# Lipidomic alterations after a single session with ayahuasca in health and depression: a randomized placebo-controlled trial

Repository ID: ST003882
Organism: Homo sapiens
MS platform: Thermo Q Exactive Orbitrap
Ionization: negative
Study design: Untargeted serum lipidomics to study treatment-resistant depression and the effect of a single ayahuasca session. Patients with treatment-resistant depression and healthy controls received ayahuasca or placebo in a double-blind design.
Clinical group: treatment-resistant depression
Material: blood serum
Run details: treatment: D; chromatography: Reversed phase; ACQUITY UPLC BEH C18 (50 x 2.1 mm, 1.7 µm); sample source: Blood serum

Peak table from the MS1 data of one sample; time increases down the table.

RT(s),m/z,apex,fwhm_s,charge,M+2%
627,327.2543,2.1e5,11,-,-
627,377.0040,2.0e5,11,-,-
627,547.3124,5.4e5,31,-,-
627,217.0139,5.0e5,70,-,-
627,294.8885,3.9e5,22,-,-
627,480.3254,3.7e5,18,-,-
627,496.8905,3.6e5,38,-,-
627,209.0044,3.2e5,50,-,-
627,969.8277,2.4e5,4,-,-
627,751.5687,2.1e5,7,-,-
627,369.3011,1.8e5,49,-,-
627,217.0170,1.8e5,19,-,-
628,543.2299,5.4e5,29,-,-
628,453.2894,5.0e5,27,-,-
628,336.9644,4.9e5,52,-,-
628,392.9052,4.9e5,32,-,-
628,742.2987,4.9e5,16,-,-
628,311.9017,4.6e5,32,-,-
628,490.8734,4.5e5,26,-,-
628,592.5756,4.4e5,14,-,-
628,616.2712,3.9e5,18,-,-
628,766.3423,3.6e5,19,-,-
628,804.2629,3.5e5,11,-,-
628,396.9830,3.1e5,62,-,-
628,537.4018,2.3e5,4,-,-
628,360.0169,2.3e5,5,-,-
628,241.1446,2.0e5,18,-,-
629,408.8698,4.7e5,19,-,-
629,768.3159,4.2e5,23,1,51
629,141.0112,4.1e5,22,-,-
629,733.5662,3.3e5,18,-,-
629,421.2994,3.0e5,12,-,-
629,325.3114,2.8e5,8,-,-
629,449.0981,2.6e5,39,-,-
629,345.1555,2.6e5,8,-,-
629,447.3331,2.5e5,6,-,-
629,437.2763,2.5e5,10,-,-
629,572.8234,2.3e5,9,-,-
629,537.0154,1.9e5,9,-,-
629,521.2370,5.4e5,33,1,-
629,509.3578,5.0e5,5,-,-
629,603.2515,4.4e5,30,-,-
629,661.3477,4.1e5,16,-,-
629,442.9799,3.5e5,34,-,-
629,269.0133,2.5e5,9,-,-
629,597.2175,2.4e5,23,-,-
629,465.0388,1.9e5,10,-,-
630,517.2998,4.5e5,20,-,-
630,634.3282,3.8e5,9,-,-
630,284.0305,3.2e5,59,-,-
630,870.6166,2.7e5,7,-,-
630,407.2821,2.4e5,7,-,-
630,603.3245,2.2e5,10,-,-
630,183.1026,2.0e5,6,-,-
631,312.8992,3.7e5,36,-,-
631,711.3429,3.5e5,12,-,-
631,820.5991,2.5e5,6,-,-
631,925.6298,2.5e5,7,-,-
631,235.9537,2.3e5,28,-,-
631,671.5789,1.9e5,4,-,-
631,623.4894,1.8e5,3,-,-
632,663.6296,4.5e5,9,-,-
632,352.9485,4.5e5,41,-,-
632,156.0013,3.5e5,37,-,-
632,256.9461,3.2e5,46,-,-
632,491.2455,2.9e5,28,-,-
632,556.8569,2.9e5,31,-,-
632,612.3669,2.8e5,24,-,-
632,178.9783,2.2e5,6,-,-
632,124.8471,1.8e5,10,-,-
632,156.9441,4.5e5,26,-,-
632,635.3245,4.3e5,11,-,-
632,572.8766,3.5e5,38,-,-
632,621.2080,3.3e5,25,-,-
632,157.0506,3.1e5,19,-,-
632,203.9908,2.7e5,37,-,-
632,381.3375,2.5e5,4,-,-
632,254.9068,2.3e5,6,-,-
632,418.9547,2.3e5,7,-,-
633,302.9991,4.1e5,78,-,-
633,550.8402,4.1e5,24,-,-
633,494.8994,3.8e5,49,-,-
633,574.9655,3.6e5,18,-,-
633,593.3186,3.4e5,25,-,-
633,619.3507,3.1e5,20,-,-
633,697.3270,2.8e5,14,-,-
633,334.9386,2.8e5,27,-,-
633,791.5638,2.7e5,13,-,-
633,440.9496,2.5e5,27,-,-
633,228.2050,2.4e5,15,-,-
633,621.0020,2.4e5,7,-,-
633,211.1342,2.2e5,8,-,-
633,124.8492,2.0e5,10,-,-
633,223.0284,1.8e5,5,-,-
634,516.9353,4.4e5,50,-,-
634,428.9154,3.7e5,50,-,-
634,300.0809,3.4e5,28,-,-
634,276.9589,3.3e5,20,-,-
634,472.9170,3.3e5,44,-,-
634,192.1395,2.9e5,4,-,-
634,331.1764,2.6e5,12,-,-
634,257.1396,2.5e5,8,-,-
634,125.0432,2.5e5,6,-,-
634,713.3018,2.4e5,10,-,-
634,661.5260,2.4e5,13,-,-
634,529.2697,1.9e5,5,-,-
634,465.5764,1.8e5,4,-,-
634,165.0408,1.7e5,3,-,-
634,396.8765,3.5e5,28,-,-
634,561.4526,2.6e5,10,-,-
634,717.3380,2.5e5,17,-,-
634,201.0769,2.0e5,6,-,-
635,749.3305,5.0e5,23,-,-
635,649.5050,4.6e5,5,-,-
635,711.3042,4.1e5,21,-,-
635,535.3861,3.9e5,33,-,-
635,313.9312,3.7e5,5,-,-
635,372.8863,3.1e5,41,-,-
635,330.9472,2.4e5,9,-,-
636,474.8538,5.1e5,41,-,-
636,255.9490,4.2e5,42,-,-
636,328.9591,3.3e5,50,-,-
636,510.9186,3.0e5,39,-,-
636,484.3130,2.8e5,14,-,-
636,816.5760,2.6e5,15,-,-
636,376.8914,2.1e5,11,-,-
636,657.3170,2.1e5,5,-,-
637,496.3131,5.1e5,26,-,-
637,568.3530,4.6e5,15,-,-
637,520.2420,4.6e5,30,-,-
637,196.9943,3.3e5,57,-,-
637,362.9819,3.1e5,15,-,-
637,311.2957,3.1e5,16,-,-
637,727.2824,2.5e5,12,-,-
637,373.0106,2.5e5,16,-,-
637,707.6555,2.4e5,7,-,-
637,545.4576,3.9e5,5,-,-
637,510.3541,2.8e5,6,-,-
637,304.9644,2.6e5,30,-,-
637,598.9386,2.4e5,6,-,-
637,413.2211,2.4e5,8,-,-
637,150.0018,2.2e5,5,-,-
637,675.3477,2.1e5,11,-,-
637,419.2288,2.0e5,6,-,-
638,216.9943,5.1e5,79,-,-
638,688.3115,4.8e5,14,-,-
638,668.6033,3.2e5,30,-,-
638,507.4783,3.0e5,27,-,-
638,301.0108,2.7e5,26,-,-
638,478.9857,2.7e5,11,-,-
638,563.2757,2.7e5,13,-,-
638,187.0976,2.2e5,6,-,-
638,437.0255,2.1e5,6,-,-
639,675.5206,5.3e5,6,1,-
639,358.9461,5.1e5,51,-,-
639,551.3631,4.8e5,26,-,-
639,608.4538,4.1e5,5,-,-
639,360.9769,4.0e5,51,-,-
639,750.3040,4.0e5,26,-,-
639,412.9505,3.9e5,48,-,-
639,592.9217,3.3e5,16,-,-
639,401.9996,2.6e5,5,-,-
639,581.4342,5.3e5,4,-,-
639,674.3496,4.2e5,28,-,-
639,869.6755,3.8e5,33,-,-
639,242.1763,2.6e5,29,-,-
639,203.0298,2.4e5,21,-,-
639,379.1560,2.4e5,6,-,-
640,375.8945,4.6e5,36,-,-
640,252.9788,2.6e5,29,-,-
640,257.0519,2.6e5,15,-,-
640,319.0338,2.3e5,9,-,-
641,483.2635,4.1e5,36,-,-
641,389.1820,2.7e5,16,-,-
641,332.8840,2.6e5,28,-,-
641,790.5608,5.4e5,32,-,-
641,238.9895,5.0e5,35,-,-
641,703.6608,3.1e5,6,-,-
641,769.3668,3.0e5,11,-,-
642,141.0112,4.8e5,30,-,-
642,478.9340,3.8e5,51,-,-
642,693.3393,3.4e5,27,-,-
642,314.9805,3.3e5,44,-,-
642,285.0263,3.2e5,51,-,-
642,141.0124,3.1e5,4,-,-
642,314.9159,3.0e5,29,-,-
642,183.0330,2.7e5,40,-,-
642,447.3338,2.5e5,15,-,-
642,437.2760,2.2e5,8,-,-
642,320.9974,2.2e5,11,-,-
643,487.2904,2.5e5,14,-,-
643,328.8848,2.5e5,27,-,-
644,476.9844,5.0e5,41,-,-
644,670.5742,3.7e5,31,-,-
644,291.0077,3.5e5,54,-,-
644,217.0882,2.4e5,51,-,-
644,466.4713,2.4e5,7,-,-
644,438.9674,2.3e5,8,-,-
644,330.9470,2.2e5,4,-,-
644,156.9984,2.1e5,8,-,-
